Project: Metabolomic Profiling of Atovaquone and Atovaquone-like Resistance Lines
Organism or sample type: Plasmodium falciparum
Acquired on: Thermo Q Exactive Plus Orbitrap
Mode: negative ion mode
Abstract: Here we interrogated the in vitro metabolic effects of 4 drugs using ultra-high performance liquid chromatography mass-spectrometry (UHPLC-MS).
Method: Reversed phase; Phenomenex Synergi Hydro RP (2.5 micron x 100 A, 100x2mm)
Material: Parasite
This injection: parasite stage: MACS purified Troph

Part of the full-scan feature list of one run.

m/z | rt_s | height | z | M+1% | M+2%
223.082 | 92 | 1.1e7 | 1 | 9 | 1
252.145 | 93 | 1.5e6 | 1 | 11 | -
280.140 | 94 | 6.7e6 | 1 | 12 | 1
116.072 | 95 | 3.1e7 | 1 | 0 | -
198.075 | 95 | 3.4e6 | 1 | 8 | 1
298.151 | 95 | 2.3e6 | 1 | 12 | 1
255.133 | 95 | 1.9e6 | 1 | 11 | -
117.075 | 95 | 1.8e6 | 1 | 2 | -
299.138 | 95 | 1.1e6 | 1 | 10 | -
128.072 | 100 | 1.3e7 | 1 | 7 | -
210.075 | 102 | 2.1e6 | 1 | 9 | 1
225.098 | 105 | 3.3e6 | 1 | 9 | 2
165.077 | 105 | 3.0e6 | 1 | 6 | 1
168.066 | 107 | 1.6e6 | 1 | 9 | -
141.017 | 110 | 1.4e7 | 1 | 4 | 1
223.020 | 110 | 1.1e6 | 1 | 6 | -
156.991 | 110 | 9.3e5 | 1 | 5 | 8
148.044 | 116 | 1.1e7 | 1 | 0 | 4
230.047 | 116 | 1.7e6 | 1 | 8 | 4
387.118 | 130 | 2.3e6 | 1 | 13 | 2
217.003 | 137 | 2.4e6 | 1 | 7 | 1
130.087 | 145 | 6.5e7 | 1 | 6 | -
283.164 | 145 | 3.5e6 | 1 | 13 | 1
226.075 | 145 | 9.9e5 | 1 | 6 | 4
212.090 | 145 | 3.3e6 | 1 | 8 | 1
203.067 | 152 | 9.9e5 | 1 | 8 | 3
150.042 | 153 | 9.3e5 | 1 | 5 | -
283.164 | 156 | 2.8e6 | 1 | 13 | 1
130.087 | 156 | 8.1e7 | 1 | 6 | -
226.075 | 156 | 1.2e6 | 1 | 6 | 4
261.182 | 157 | 1.0e6 | 1 | 12 | -
333.143 | 158 | 1.7e6 | 1 | 17 | -
311.161 | 158 | 1.3e6 | 1 | 18 | 2
180.067 | 159 | 2.7e7 | 1 | 10 | 1
383.123 | 159 | 1.7e6 | 1 | 20 | -
361.141 | 159 | 1.3e6 | 1 | 20 | 4
201.124 | 160 | 1.1e6 | 1 | 9 | -
262.070 | 162 | 7.9e5 | 1 | 12 | -
189.052 | 163 | 6.2e6 | 1 | 7 | -
203.067 | 168 | 1.3e6 | - | - | -
135.031 | 171 | 1.5e7 | 1 | 5 | -
219.062 | 171 | 1.3e6 | 1 | 8 | 2
217.034 | 171 | 1.2e6 | 1 | 7 | -
293.052 | 171 | 7.7e5 | 1 | 10 | -
217.003 | 180 | 2.9e6 | 1 | 7 | 1
239.033 | 180 | 2.7e6 | 1 | 8 | 1
158.939 | 185 | 2.3e6 | 1 | 2 | -
121.029 | 185 | 1.2e6 | - | - | -
249.978 | 185 | 1.1e6 | 1 | 5 | 4
155.002 | 185 | 8.3e5 | - | - | -
254.116 | 187 | 9.7e5 | 1 | 10 | -
228.049 | 189 | 1.1e6 | 1 | 9 | 2
243.098 | 190 | 5.2e6 | 1 | 12 | 1
373.209 | 190 | 8.7e5 | 1 | 17 | -
315.081 | 194 | 5.5e6 | 1 | 13 | -
183.971 | 197 | 1.3e6 | 1 | 5 | -
146.046 | 198 | 3.6e8 | 1 | 6 | 1
128.035 | 198 | 1.0e7 | 1 | 5 | -
293.099 | 198 | 6.8e6 | 1 | 12 | 2
102.056 | 198 | 3.4e6 | 1 | 5 | -
245.971 | 198 | 3.3e6 | 1 | 6 | 3
201.981 | 198 | 9.7e5 | - | - | -
147.043 | 200 | 7.9e5 | 1 | 7 | -
146.064 | 201 | 8.5e5 | - | - | -
146.028 | 201 | 1.1e6 | - | - | -
229.083 | 202 | 4.0e7 | 1 | 10 | -
398.118 | 205 | 1.2e6 | - | - | -
160.935 | 205 | 8.6e5 | - | - | -
213.053 | 212 | 2.3e6 | 1 | 8 | 33
228.049 | 212 | 1.3e6 | 1 | 8 | -
382.173 | 219 | 3.3e6 | 1 | 18 | 2
187.109 | 224 | 1.1e6 | 1 | 8 | -
141.017 | 241 | 9.0e6 | 1 | 0 | -
217.003 | 241 | 2.7e6 | 1 | 7 | 1
214.033 | 248 | 1.3e6 | 1 | 7 | 1
114.020 | 255 | 8.9e5 | - | - | -
132.030 | 256 | 8.3e7 | 1 | 4 | 1
137.040 | 256 | 7.1e6 | 1 | 0 | 1
287.050 | 256 | 4.4e6 | 1 | 9 | -
88.040 | 256 | 2.2e6 | 1 | 3 | -
115.004 | 256 | 2.1e6 | - | - | -
231.955 | 256 | 1.4e6 | - | - | -
292.060 | 256 | 8.2e5 | - | - | -
171.041 | 270 | 3.1e6 | 1 | 7 | 1
189.052 | 270 | 2.4e6 | 1 | 7 | 2
246.073 | 280 | 1.0e6 | 1 | 8 | -
141.017 | 290 | 9.8e6 | 1 | 0 | 1
87.045 | 290 | 7.9e6 | 1 | 4 | -
203.067 | 295 | 9.7e5 | 1 | 8 | 2
233.078 | 316 | 2.4e6 | 1 | 9 | -
547.121 | 317 | 1.6e6 | 1 | 18 | -
290.099 | 333 | 9.6e5 | 1 | 11 | 1
249.978 | 342 | 1.4e6 | - | - | -
272.089 | 344 | 8.7e5 | 1 | 11 | -
333.059 | 346 | 7.4e5 | 1 | 10 | 2
241.012 | 351 | 3.9e6 | 1 | 7 | 1
258.038 | 351 | 1.6e6 | 1 | 7 | 2
121.029 | 351 | 1.5e6 | - | - | -
179.056 | 351 | 9.0e5 | 1 | 6 | -
467.035 | 351 | 7.9e5 | 1 | 10 | -
